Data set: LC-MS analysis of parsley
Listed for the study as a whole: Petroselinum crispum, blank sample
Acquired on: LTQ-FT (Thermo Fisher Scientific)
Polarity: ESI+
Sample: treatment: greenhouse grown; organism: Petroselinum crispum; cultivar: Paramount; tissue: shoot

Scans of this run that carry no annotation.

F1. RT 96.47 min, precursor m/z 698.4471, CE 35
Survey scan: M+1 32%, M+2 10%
409.4357; 58 | 465.6880; 42 | 483.5040; 152 | 501.3296; 999 | 519.5482; 58 | 645.3834; 378 | 663.0062; 176

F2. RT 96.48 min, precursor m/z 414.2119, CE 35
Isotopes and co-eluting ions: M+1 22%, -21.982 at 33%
135.1498; 71 | 148.9314; 119 | 152.1038; 82 | 172.0392; 110 | 181.0943; 64 | 233.2585; 97 | 254.0963; 136 | 301.2184; 183 | 320.3307; 201 | 325.2890; 91 | 327.0883; 70 | 339.9140; 141 | 340.9244; 100 | 342.0542; 81 | 368.0812; 84 | 369.0437; 116 | 386.0732; 91 | 386.8918; 70 | 395.4227; 999 | 396.1142; 476 | 396.8906; 206 | 404.9898; 92

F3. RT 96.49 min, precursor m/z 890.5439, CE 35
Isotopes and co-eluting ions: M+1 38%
385.2246; 221 | 448.5364; 358 | 492.4224; 240 | 513.2750; 213 | 531.5741; 999 | 606.6004; 341 | 638.1497; 221 | 643.4580; 265 | 675.4626; 485 | 687.0435; 196 | 743.7607; 196 | 753.9887; 398 | 776.5173; 444 | 788.5775; 280 | 790.1275; 339 | 801.5538; 252 | 829.4673; 547 | 830.5116; 214 | 831.9833; 458 | 837.4385; 979 | 872.3977; 468 | 873.5839; 585

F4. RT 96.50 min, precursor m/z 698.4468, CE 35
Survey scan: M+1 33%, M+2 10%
483.3339; 72 | 501.3890; 999 | 645.3745; 480 | 663.3342; 83 | 680.4072; 47

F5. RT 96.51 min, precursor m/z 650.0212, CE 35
271.0346; 379 | 297.2336; 154 | 368.8775; 155 | 405.0758; 162 | 415.3086; 215 | 419.1964; 176 | 421.3670; 169 | 422.1824; 227 | 446.7386; 154 | 450.0067; 180 | 461.5024; 282 | 475.9017; 138 | 501.0229; 167 | 519.4130; 156 | 545.4606; 158 | 561.5703; 174 | 589.5451; 581 | 593.2745; 224 | 603.3388; 147 | 608.4713; 143 | 631.4648; 999 | 632.5914; 299

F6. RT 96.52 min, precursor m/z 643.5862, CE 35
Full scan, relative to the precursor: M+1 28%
273.0172; 287 | 279.9635; 250 | 290.2055; 271 | 313.6772; 259 | 329.2119; 236 | 336.8822; 398 | 347.3939; 293 | 362.9095; 324 | 375.4648; 386 | 393.3646; 261 | 433.8816; 345 | 446.1187; 279 | 496.1058; 229 | 500.6094; 236 | 503.3559; 306 | 510.6940; 308 | 584.3297; 360 | 591.1403; 633 | 598.4082; 230 | 609.1781; 938 | 626.3132; 999 | 627.7817; 273

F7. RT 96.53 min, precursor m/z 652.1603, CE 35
271.0645; 794 | 272.0927; 642 | 363.1458; 49 | 433.9857; 82 | 519.1198; 253 | 520.2632; 999 | 566.1168; 61 | 591.3620; 62 | 592.1288; 49 | 633.4175; 134 | 634.3488; 66

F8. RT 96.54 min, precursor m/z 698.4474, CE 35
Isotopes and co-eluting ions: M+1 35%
409.4680; 53 | 483.3372; 93 | 501.4485; 999 | 519.3793; 55 | 627.1741; 45 | 645.4164; 408 | 663.2531; 81 | 680.4438; 61

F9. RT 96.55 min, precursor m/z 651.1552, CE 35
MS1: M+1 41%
270.9966; 999 | 433.1563; 47 | 519.1288; 557 | 565.0282; 72

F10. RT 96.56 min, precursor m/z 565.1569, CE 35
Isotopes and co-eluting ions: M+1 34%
270.9769; 999 | 403.0851; 43 | 433.1267; 485 | 505.4339; 50 | 546.2421; 63 | 547.2980; 72

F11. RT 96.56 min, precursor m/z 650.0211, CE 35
225.2721; 128 | 235.1217; 127 | 251.2118; 119 | 271.0561; 690 | 335.0973; 133 | 379.3431; 104 | 461.7075; 104 | 517.4817; 148 | 533.4673; 121 | 534.3932; 139 | 561.5312; 153 | 575.4129; 237 | 587.4203; 199 | 589.5188; 555 | 591.4420; 125 | 593.2097; 466 | 605.8918; 118 | 613.3941; 171 | 615.1283; 104 | 617.0360; 182 | 631.4010; 999 | 632.4809; 237

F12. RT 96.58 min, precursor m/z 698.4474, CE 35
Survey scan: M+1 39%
381.3221; 53 | 409.1862; 59 | 410.2341; 69 | 428.3239; 60 | 432.8225; 59 | 467.1606; 54 | 477.4183; 52 | 500.1692; 67 | 501.3392; 228 | 502.5082; 999 | 509.3608; 59 | 520.0642; 73 | 551.6824; 67 | 565.4681; 50 | 611.2685; 49 | 638.6302; 76 | 639.5112; 77 | 645.7280; 151 | 646.4092; 421 | 664.3650; 102 | 680.8311; 178 | 681.6353; 93

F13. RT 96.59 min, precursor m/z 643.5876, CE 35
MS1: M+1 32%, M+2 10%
214.7626; 197 | 235.0761; 233 | 295.2157; 219 | 325.2795; 612 | 339.1792; 310 | 367.3517; 309 | 369.2961; 223 | 459.2067; 205 | 460.3073; 233 | 513.2161; 286 | 553.3151; 300 | 555.5326; 273 | 569.5428; 522 | 579.6454; 305 | 583.3212; 204 | 585.7540; 300 | 590.2038; 328 | 597.2747; 204 | 599.4439; 589 | 611.5353; 243 | 625.4001; 999 | 626.4193; 387

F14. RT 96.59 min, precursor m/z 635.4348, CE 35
494.3836; 999 | 575.2454; 100 | 577.2208; 54 | 617.3675; 793 | 618.3408; 45

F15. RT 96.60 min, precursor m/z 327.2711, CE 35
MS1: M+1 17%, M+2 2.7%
174.9973; 61 | 181.0394; 81 | 182.9725; 81 | 196.9736; 43 | 214.9874; 69 | 229.1214; 77 | 239.0917; 42 | 251.0591; 70 | 252.8237; 110 | 255.0811; 181 | 283.2668; 46 | 311.2642; 999

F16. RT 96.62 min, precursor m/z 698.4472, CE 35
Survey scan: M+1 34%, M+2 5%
312.2921; 72 | 367.3078; 87 | 433.3455; 104 | 435.2750; 87 | 477.3623; 121 | 483.2475; 139 | 484.3014; 67 | 488.3043; 67 | 501.4129; 505 | 502.3437; 999 | 517.4793; 89 | 520.2396; 123 | 565.3710; 125 | 581.5633; 67 | 624.4318; 89 | 646.1932; 835 | 653.0807; 75 | 663.4461; 91 | 664.4061; 126 | 667.1774; 181 | 679.0141; 102 | 681.3719; 228

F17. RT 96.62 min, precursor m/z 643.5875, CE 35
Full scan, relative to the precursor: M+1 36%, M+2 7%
210.9824; 174 | 288.1864; 172 | 307.1704; 190 | 311.2887; 181 | 371.2736; 209 | 379.4102; 314 | 425.0556; 181 | 454.6562; 272 | 469.1292; 152 | 511.3024; 243 | 543.0145; 153 | 545.3056; 198 | 549.8392; 227 | 555.2032; 302 | 569.1996; 290 | 581.5727; 160 | 583.2668; 606 | 585.4523; 390 | 599.7796; 172 | 607.0433; 304 | 611.4989; 253 | 625.3256; 999

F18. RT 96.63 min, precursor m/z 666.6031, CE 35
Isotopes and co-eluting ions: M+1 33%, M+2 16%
291.0275; 129 | 386.9626; 137 | 406.2999; 137 | 411.2205; 167 | 494.4223; 208 | 512.1187; 152 | 520.5024; 207 | 541.1409; 141 | 562.2688; 130 | 588.4449; 141 | 604.6088; 129 | 606.4710; 490 | 608.4042; 363 | 609.5536; 454 | 619.8001; 179 | 622.0541; 226 | 630.2624; 265 | 631.1359; 985 | 635.4957; 309 | 648.4819; 999 | 649.1793; 285 | 649.8054; 179

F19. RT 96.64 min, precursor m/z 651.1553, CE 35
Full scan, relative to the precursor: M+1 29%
271.1640; 999 | 272.0774; 962 | 381.2446; 46 | 404.2004; 41 | 475.5665; 51 | 476.3060; 73 | 519.1032; 340 | 520.1765; 754 | 566.1669; 73 | 605.2617; 47 | 633.4761; 162 | 634.2476; 44

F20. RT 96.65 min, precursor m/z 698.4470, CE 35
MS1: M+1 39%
261.2605; 40 | 359.2725; 43 | 367.1050; 62 | 385.1012; 40 | 402.2296; 47 | 440.4678; 79 | 501.4509; 311 | 502.4522; 999 | 519.2114; 43 | 520.4625; 125 | 551.3728; 75 | 564.5489; 40 | 569.3223; 43 | 581.2983; 43 | 625.0984; 58 | 641.5356; 79 | 645.5910; 81 | 646.4154; 426 | 664.3509; 118 | 681.0809; 271 | 682.1752; 62

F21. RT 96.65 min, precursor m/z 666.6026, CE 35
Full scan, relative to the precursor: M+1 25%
190.9384; 243 | 211.0534; 243 | 311.2203; 631 | 406.2789; 355 | 450.8987; 343 | 506.3026; 479 | 522.5560; 220 | 548.6213; 310 | 579.6087; 330 | 580.8359; 260 | 592.7613; 543 | 608.3239; 221 | 610.0726; 288 | 620.4113; 361 | 622.3873; 332 | 630.6293; 279 | 631.2712; 611 | 634.5148; 949 | 647.9167; 350 | 648.5211; 999 | 649.1466; 566 | 649.7552; 502

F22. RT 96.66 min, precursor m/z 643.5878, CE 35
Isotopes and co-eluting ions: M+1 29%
291.3147; 161 | 306.9218; 141 | 325.0958; 175 | 369.4462; 142 | 385.2000; 167 | 441.2666; 217 | 469.5248; 180 | 479.2008; 227 | 509.4637; 409 | 511.5035; 205 | 515.9506; 161 | 555.3787; 164 | 557.4832; 224 | 568.7811; 162 | 571.3106; 174 | 583.4122; 318 | 585.4901; 377 | 597.7442; 152 | 607.6890; 151 | 613.4655; 142 | 625.3273; 999 | 626.6081; 293

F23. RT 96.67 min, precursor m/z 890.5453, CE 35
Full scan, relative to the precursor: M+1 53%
361.8687; 253 | 369.3644; 279 | 387.1598; 405 | 446.4427; 387 | 531.7684; 314 | 557.3799; 253 | 575.0659; 571 | 599.2077; 337 | 617.5070; 413 | 623.0958; 287 | 676.5453; 524 | 681.4913; 999 | 695.5723; 504 | 743.8264; 429 | 789.5005; 572 | 815.6252; 252 | 817.3681; 556 | 838.2597; 296 | 857.4926; 337 | 872.4127; 275 | 873.4814; 588 | 874.1830; 245

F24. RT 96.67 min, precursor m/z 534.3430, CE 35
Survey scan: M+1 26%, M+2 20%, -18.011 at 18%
175.1503; 88 | 215.2124; 112 | 225.2162; 77 | 278.2757; 185 | 283.3549; 97 | 287.0138; 79 | 292.3184; 80 | 343.1232; 118 | 359.4096; 142 | 365.3663; 85 | 381.2970; 109 | 397.2499; 148 | 434.5154; 75 | 449.8047; 81 | 450.4686; 99 | 474.5356; 115 | 475.3217; 109 | 476.4531; 269 | 515.5030; 100 | 516.3696; 999 | 517.3284; 583 | 525.7928; 155

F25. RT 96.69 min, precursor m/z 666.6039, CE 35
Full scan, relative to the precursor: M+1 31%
220.8105; 85 | 231.0576; 119 | 285.2402; 90 | 287.1040; 136 | 311.3641; 268 | 336.3238; 95 | 346.2648; 98 | 364.3887; 131 | 446.5268; 186 | 509.2214; 95 | 522.5891; 121 | 554.5171; 87 | 574.4462; 99 | 598.6345; 94 | 603.3018; 214 | 606.6999; 273 | 610.2461; 185 | 631.0442; 402 | 632.0850; 192 | 634.3669; 190 | 648.4575; 999 | 649.4839; 206

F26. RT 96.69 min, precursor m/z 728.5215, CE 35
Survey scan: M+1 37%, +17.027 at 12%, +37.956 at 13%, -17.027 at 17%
309.1503; 107 | 360.3254; 105 | 368.4392; 119 | 390.3094; 119 | 398.2910; 123 | 453.2689; 94 | 493.5527; 105 | 502.9991; 172 | 517.3635; 92 | 598.0156; 262 | 599.4016; 999 | 612.1784; 117 | 625.4589; 144 | 634.1837; 141 | 647.2700; 83 | 667.8866; 90 | 671.4512; 106 | 682.3066; 97 | 686.4370; 94 | 690.6252; 78 | 710.1047; 411 | 711.2315; 248

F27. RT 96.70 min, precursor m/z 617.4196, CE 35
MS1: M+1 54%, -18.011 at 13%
197.1406; 91 | 211.0278; 102 | 274.9805; 61 | 295.3323; 48 | 296.2520; 56 | 309.2972; 54 | 331.3450; 67 | 349.4192; 69 | 364.2715; 64 | 390.3991; 59 | 415.3287; 60 | 432.5176; 239 | 500.5730; 48 | 557.8647; 108 | 558.4850; 135 | 560.3708; 249 | 564.4232; 66 | 576.7870; 56 | 582.3644; 160 | 583.2209; 107 | 600.3124; 999 | 601.2055; 134

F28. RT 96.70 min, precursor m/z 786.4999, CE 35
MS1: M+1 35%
315.3526; 48 | 335.2173; 102 | 407.3300; 89 | 424.8795; 61 | 453.2010; 102 | 471.3729; 155 | 489.3769; 999 | 495.4880; 135 | 507.2335; 215 | 527.7241; 49 | 539.4785; 229 | 557.4088; 368 | 575.1917; 77 | 633.4600; 106 | 645.5651; 58 | 726.0561; 94 | 727.1211; 91 | 728.6089; 79 | 745.2228; 54 | 750.4006; 79 | 767.8260; 181 | 769.0988; 66

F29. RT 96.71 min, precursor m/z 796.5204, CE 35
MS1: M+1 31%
279.2274; 179 | 305.0630; 165 | 358.1459; 192 | 374.2721; 162 | 383.3785; 220 | 411.2849; 265 | 446.9763; 174 | 450.3494; 345 | 454.9565; 191 | 566.5662; 463 | 581.6885; 592 | 608.3743; 220 | 609.8825; 199 | 616.8792; 177 | 634.3015; 418 | 659.8253; 376 | 707.8708; 470 | 718.4890; 229 | 736.3851; 328 | 743.5289; 353 | 761.0607; 471 | 778.6464; 999

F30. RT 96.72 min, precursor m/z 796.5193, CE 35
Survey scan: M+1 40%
362.6508; 401 | 446.9781; 495 | 489.3163; 303 | 491.4857; 668 | 501.3954; 290 | 502.3120; 294 | 511.3425; 504 | 527.4325; 999 | 536.2140; 320 | 545.3313; 319 | 547.3072; 394 | 609.5145; 425 | 633.7977; 499 | 645.5416; 289 | 674.7011; 351 | 712.4116; 388 | 721.8608; 331 | 736.3135; 780 | 743.3480; 350 | 760.3755; 402 | 777.5549; 329 | 779.4520; 344

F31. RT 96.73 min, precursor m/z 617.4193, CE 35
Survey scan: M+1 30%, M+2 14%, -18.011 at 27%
196.9232; 90 | 273.8446; 174 | 277.3299; 119 | 340.0833; 96 | 350.1131; 98 | 353.1174; 110 | 418.3146; 121 | 427.3645; 105 | 431.0432; 164 | 432.2949; 157 | 463.1887; 107 | 484.6630; 136 | 508.5200; 123 | 524.5801; 118 | 556.4334; 147 | 560.4263; 139 | 572.3226; 246 | 576.7145; 110 | 582.3296; 257 | 583.3667; 100 | 599.8563; 236 | 600.5748; 999

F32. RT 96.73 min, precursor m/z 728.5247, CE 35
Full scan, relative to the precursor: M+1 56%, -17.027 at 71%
223.0530; 93 | 253.0799; 111 | 385.1111; 82 | 425.2203; 96 | 495.2018; 94 | 499.3339; 101 | 568.6972; 215 | 587.6415; 84 | 599.4948; 999 | 654.6579; 122 | 656.4551; 149 | 664.5267; 96 | 665.7980; 99 | 669.4877; 174 | 671.1142; 147 | 675.6362; 232 | 682.3603; 84 | 692.9860; 182 | 695.5361; 130 | 710.2923; 610 | 710.9363; 416 | 711.5911; 679

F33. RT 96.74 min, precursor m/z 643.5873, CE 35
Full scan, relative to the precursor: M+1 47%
247.2249; 201 | 248.9985; 171 | 395.2816; 173 | 407.0973; 349 | 440.3026; 192 | 441.7198; 283 | 459.1542; 231 | 473.7833; 338 | 483.8907; 320 | 513.0811; 330 | 546.3465; 237 | 570.6235; 192 | 573.3627; 172 | 584.6629; 180 | 591.1223; 194 | 600.0742; 410 | 600.9858; 215 | 607.9012; 249 | 608.8323; 414 | 612.3880; 234 | 626.3234; 999 | 627.2114; 518

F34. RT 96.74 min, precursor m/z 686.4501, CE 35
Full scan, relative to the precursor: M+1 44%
229.0710; 155 | 282.9684; 58 | 292.1000; 63 | 384.3535; 63 | 391.2099; 63 | 429.4189; 126 | 435.2552; 62 | 436.2258; 57 | 449.4719; 62 | 489.4093; 999 | 504.4375; 68 | 507.4248; 204 | 541.3868; 89 | 615.3564; 60 | 627.4008; 119 | 633.3909; 185 | 637.1336; 86 | 642.2571; 81 | 649.4644; 60 | 651.0603; 484 | 652.0947; 155 | 667.3459; 133

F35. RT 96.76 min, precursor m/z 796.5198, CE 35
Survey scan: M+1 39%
223.1410; 172 | 308.1066; 246 | 323.1934; 199 | 327.2068; 256 | 329.3660; 503 | 375.0581; 278 | 436.4930; 182 | 491.2255; 999 | 510.4241; 267 | 541.3854; 311 | 547.2688; 203 | 581.5628; 447 | 598.8845; 228 | 634.3090; 245 | 663.8898; 234 | 694.0466; 182 | 724.0243; 256 | 735.7714; 188 | 738.5016; 357 | 743.5080; 283 | 759.7032; 267 | 777.9974; 351

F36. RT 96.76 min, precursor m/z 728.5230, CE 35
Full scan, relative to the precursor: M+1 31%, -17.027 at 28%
271.1105; 138 | 364.1023; 91 | 417.0312; 158 | 447.7103; 142 | 471.0239; 158 | 531.3114; 122 | 533.3657; 117 | 557.0549; 105 | 598.4033; 119 | 599.6042; 812 | 619.0602; 106 | 638.3519; 124 | 639.7015; 131 | 640.4310; 122 | 643.2078; 107 | 670.9012; 107 | 671.5798; 95 | 675.3439; 141 | 692.9960; 207 | 710.2908; 428 | 711.1558; 999 | 711.8751; 212

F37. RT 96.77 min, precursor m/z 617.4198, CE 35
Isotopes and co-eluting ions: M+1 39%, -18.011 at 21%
208.9948; 72 | 222.9131; 73 | 233.0991; 70 | 277.2186; 160 | 285.3432; 80 | 331.1753; 85 | 340.3398; 73 | 366.3318; 95 | 374.4072; 105 | 397.4828; 72 | 410.5050; 95 | 432.3984; 136 | 462.3965; 82 | 490.5500; 82 | 542.0345; 75 | 558.0145; 142 | 560.4136; 194 | 582.5068; 281 | 583.2134; 122 | 599.4874; 169 | 600.5008; 999 | 601.3611; 131

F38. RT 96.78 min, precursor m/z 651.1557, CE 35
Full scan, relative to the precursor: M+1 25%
271.0582; 990 | 272.0827; 999 | 434.1412; 41 | 505.2471; 42 | 519.0906; 202 | 520.0971; 968 | 566.1264; 113 | 615.2917; 47 | 633.4785; 119 | 634.5767; 79

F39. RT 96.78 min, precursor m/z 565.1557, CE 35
271.1239; 999 | 433.2197; 397 | 504.8043; 51 | 546.3089; 46 | 547.3246; 95

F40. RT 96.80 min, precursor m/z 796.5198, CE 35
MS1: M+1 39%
329.3216; 763 | 337.3526; 457 | 347.2402; 306 | 365.1809; 312 | 431.4023; 253 | 437.2094; 267 | 491.2627; 999 | 493.5188; 433 | 513.6933; 234 | 547.3976; 774 | 548.4405; 213 | 561.6443; 220 | 570.6328; 253 | 615.3026; 339 | 667.1008; 487 | 708.8886; 446 | 723.9478; 240 | 725.3360; 426 | 737.6055; 585 | 739.5629; 466 | 751.4578; 615 | 779.4556; 704

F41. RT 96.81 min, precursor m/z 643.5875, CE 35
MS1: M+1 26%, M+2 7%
222.9579; 321 | 229.2235; 225 | 284.6865; 286 | 402.2567; 324 | 431.3274; 226 | 459.2023; 330 | 482.3015; 280 | 483.2438; 470 | 501.4926; 256 | 512.1264; 260 | 543.3356; 250 | 544.6002; 303 | 563.5869; 237 | 577.2993; 304 | 581.1741; 217 | 586.4870; 373 | 590.5776; 253 | 600.3352; 290 | 609.2223; 890 | 612.3840; 312 | 626.4225; 869 | 627.4714; 999

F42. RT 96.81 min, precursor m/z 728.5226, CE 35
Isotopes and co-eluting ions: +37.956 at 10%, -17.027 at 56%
253.3000; 128 | 271.1388; 98 | 339.2439; 104 | 353.2928; 130 | 481.4591; 117 | 484.4961; 108 | 514.6091; 102 | 526.4758; 102 | 565.5562; 99 | 569.4260; 103 | 571.6266; 228 | 579.2342; 187 | 587.0753; 104 | 597.3395; 105 | 600.6359; 342 | 640.8324; 135 | 656.6019; 126 | 671.5363; 223 | 680.2941; 97 | 693.3333; 180 | 711.4842; 999 | 712.2540; 249

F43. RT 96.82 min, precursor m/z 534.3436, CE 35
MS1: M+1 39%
207.0952; 139 | 244.0760; 138 | 284.2186; 137 | 296.8762; 150 | 307.1667; 103 | 327.0798; 107 | 341.1040; 118 | 346.2722; 216 | 409.3122; 256 | 417.1263; 138 | 428.2355; 114 | 437.6519; 131 | 445.5410; 203 | 446.9921; 187 | 449.2369; 174 | 450.0908; 131 | 475.4434; 155 | 476.5605; 277 | 488.9768; 115 | 490.4982; 215 | 516.2920; 999 | 517.3862; 281

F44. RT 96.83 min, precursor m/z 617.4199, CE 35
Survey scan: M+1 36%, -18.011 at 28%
185.1254; 51 | 221.2029; 74 | 233.2903; 108 | 311.3259; 74 | 325.1943; 59 | 343.1835; 55 | 365.2182; 62 | 377.3451; 80 | 391.3469; 66 | 413.3087; 48 | 431.3148; 131 | 469.0656; 59 | 487.1082; 51 | 529.4465; 71 | 543.3121; 48 | 555.5735; 52 | 557.6649; 70 | 559.4363; 167 | 571.3698; 83 | 581.5619; 68 | 599.3757; 999 | 600.4523; 51

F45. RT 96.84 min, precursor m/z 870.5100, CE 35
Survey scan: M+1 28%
308.8727; 54 | 322.8852; 109 | 351.0288; 55 | 361.2455; 57 | 365.1533; 71 | 367.0568; 104 | 390.9310; 52 | 411.0768; 52 | 485.0856; 95 | 499.0414; 72 | 542.9878; 70 | 599.3958; 65 | 630.8090; 84 | 672.8225; 999 | 673.4294; 438 | 705.4551; 127 | 706.3655; 297 | 736.6638; 66 | 812.9911; 55 | 817.3887; 71 | 834.4382; 86 | 852.7684; 82

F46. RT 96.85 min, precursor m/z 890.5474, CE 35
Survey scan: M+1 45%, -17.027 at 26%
304.2254; 105 | 489.3370; 138 | 531.5289; 999 | 554.2787; 141 | 567.3087; 92 | 659.6632; 81 | 675.6782; 432 | 681.4597; 204 | 686.4145; 83 | 689.7720; 108 | 708.4644; 265 | 716.8688; 195 | 724.4300; 150 | 742.3100; 154 | 754.3806; 87 | 755.9726; 95 | 760.4396; 243 | 784.2377; 109 | 830.8419; 80 | 844.3569; 91 | 871.8837; 271 | 872.6240; 213

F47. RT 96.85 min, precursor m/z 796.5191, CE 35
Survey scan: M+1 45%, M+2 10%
309.2437; 194 | 329.2767; 579 | 365.1799; 212 | 385.1008; 242 | 399.7837; 518 | 425.4823; 353 | 479.4648; 370 | 491.4558; 951 | 519.0253; 274 | 537.3273; 221 | 547.1708; 884 | 548.3612; 218 | 579.5084; 217 | 600.4501; 262 | 629.1727; 236 | 643.2785; 336 | 699.5529; 308 | 728.2363; 213 | 737.2429; 264 | 739.2476; 277 | 751.5362; 302 | 779.2284; 999

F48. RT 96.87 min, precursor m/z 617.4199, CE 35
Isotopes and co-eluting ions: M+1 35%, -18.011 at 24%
209.0357; 93 | 221.2665; 67 | 225.2229; 71 | 249.2007; 59 | 263.2150; 79 | 343.3470; 61 | 351.0127; 58 | 365.1216; 72 | 389.0456; 76 | 399.3611; 61 | 417.1567; 58 | 431.3824; 203 | 443.3691; 69 | 449.4896; 55 | 475.4642; 57 | 529.3456; 96 | 543.4412; 88 | 557.0837; 104 | 559.4711; 247 | 575.4465; 97 | 581.4497; 147 | 599.4791; 999

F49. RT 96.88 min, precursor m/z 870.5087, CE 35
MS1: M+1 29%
278.7631; 152 | 309.0947; 71 | 321.2616; 54 | 322.9672; 250 | 345.2940; 65 | 411.2457; 121 | 424.8569; 58 | 455.1807; 92 | 456.4916; 111 | 464.1893; 64 | 631.1968; 204 | 649.2151; 171 | 672.5280; 108 | 673.3064; 999 | 700.5901; 70 | 705.8216; 237 | 706.5559; 256 | 709.6494; 64 | 808.1453; 77 | 835.1970; 78 | 852.0779; 56 | 853.0605; 164

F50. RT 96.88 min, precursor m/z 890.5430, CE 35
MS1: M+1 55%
293.3206; 192 | 367.2343; 357 | 410.7582; 206 | 492.3489; 186 | 507.5787; 279 | 531.4890; 850 | 581.2470; 299 | 606.6976; 162 | 613.3183; 529 | 627.1415; 228 | 675.6151; 463 | 681.3611; 708 | 683.8870; 180 | 707.7905; 302 | 718.6526; 170 | 734.4590; 259 | 788.8693; 155 | 804.1570; 150 | 818.5149; 272 | 830.7208; 999 | 853.8503; 179 | 872.9604; 280

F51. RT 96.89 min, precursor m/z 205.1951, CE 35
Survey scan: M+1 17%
80.9073; 110 | 94.8921; 293 | 106.9978; 69 | 109.0269; 348 | 121.0719; 520 | 123.0532; 144 | 135.0239; 416 | 149.0518; 999 | 163.0697; 168

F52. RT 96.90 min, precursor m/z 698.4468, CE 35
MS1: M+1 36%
483.4526; 112 | 501.4410; 999 | 519.3303; 111 | 645.3451; 340 | 663.2782; 87

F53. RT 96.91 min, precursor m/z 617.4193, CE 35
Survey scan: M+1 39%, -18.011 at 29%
181.0307; 54 | 221.2192; 88 | 225.2681; 61 | 299.3502; 42 | 305.1907; 52 | 329.2468; 40 | 331.1769; 45 | 346.9329; 68 | 391.2078; 105 | 417.4003; 42 | 431.3038; 257 | 443.2043; 50 | 457.1408; 73 | 473.3575; 55 | 546.3765; 41 | 555.4901; 40 | 557.4233; 145 | 559.4625; 54 | 581.3332; 98 | 599.4548; 999

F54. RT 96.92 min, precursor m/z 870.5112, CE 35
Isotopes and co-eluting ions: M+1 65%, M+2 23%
278.9682; 108 | 307.1391; 56 | 323.0213; 72 | 367.0563; 109 | 410.9412; 88 | 476.8053; 69 | 631.2885; 229 | 673.0356; 999 | 706.3019; 592 | 707.1885; 57 | 708.7444; 48 | 834.2226; 95 | 852.7629; 75

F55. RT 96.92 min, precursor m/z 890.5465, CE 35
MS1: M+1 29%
337.2220; 594 | 465.0278; 188 | 474.4380; 132 | 531.5287; 479 | 548.9764; 216 | 613.2085; 330 | 644.8340; 135 | 660.5729; 156 | 675.3532; 999 | 728.1413; 271 | 735.8188; 183 | 758.8909; 259 | 760.7686; 182 | 764.8605; 182 | 773.2923; 181 | 782.6086; 176 | 802.6684; 158 | 813.6831; 149 | 832.5903; 260 | 854.9227; 339 | 872.3378; 563 | 874.0201; 194

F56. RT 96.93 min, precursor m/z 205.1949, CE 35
80.9613; 112 | 95.0159; 312 | 107.0121; 96 | 108.9616; 429 | 120.9817; 603 | 123.0432; 155 | 135.0651; 478 | 149.0572; 999 | 163.1339; 169 | 177.1307; 44

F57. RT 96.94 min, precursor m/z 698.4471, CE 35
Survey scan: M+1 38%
409.3999; 53 | 483.4607; 70 | 501.3449; 999 | 519.4564; 91 | 645.4146; 251 | 662.9357; 47 | 663.5922; 41

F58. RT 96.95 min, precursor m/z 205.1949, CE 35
81.0038; 114 | 95.0171; 282 | 107.0011; 94 | 108.9757; 384 | 120.9425; 599 | 123.0277; 135 | 135.0278; 461 | 149.0980; 999 | 163.0103; 153

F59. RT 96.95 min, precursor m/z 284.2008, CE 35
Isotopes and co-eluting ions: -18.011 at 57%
88.0429; 75 | 101.9691; 72 | 122.0466; 85 | 129.9812; 221 | 156.0347; 271 | 157.0023; 999 | 158.0970; 74 | 168.1007; 91 | 170.0735; 110 | 172.0860; 80 | 182.1992; 88 | 183.1453; 105 | 184.1080; 90 | 185.0434; 262 | 186.1223; 317 | 198.0923; 93 | 199.1288; 370 | 200.0897; 593 | 228.0989; 73 | 243.2348; 87 | 256.3081; 694 | 266.3312; 370

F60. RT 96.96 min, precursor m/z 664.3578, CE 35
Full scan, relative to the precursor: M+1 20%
191.0038; 149 | 234.9702; 233 | 248.9749; 220 | 278.9537; 84 | 292.9897; 111 | 311.3667; 122 | 323.1370; 128 | 366.9730; 88 | 411.1204; 81 | 425.1209; 112 | 438.9352; 210 | 467.0345; 999 | 522.4940; 132 | 551.2202; 123 | 552.2363; 112 | 603.3116; 83 | 605.6308; 105 | 606.4427; 88 | 607.3638; 197 | 608.3481; 190 | 645.3765; 139 | 646.4185; 308
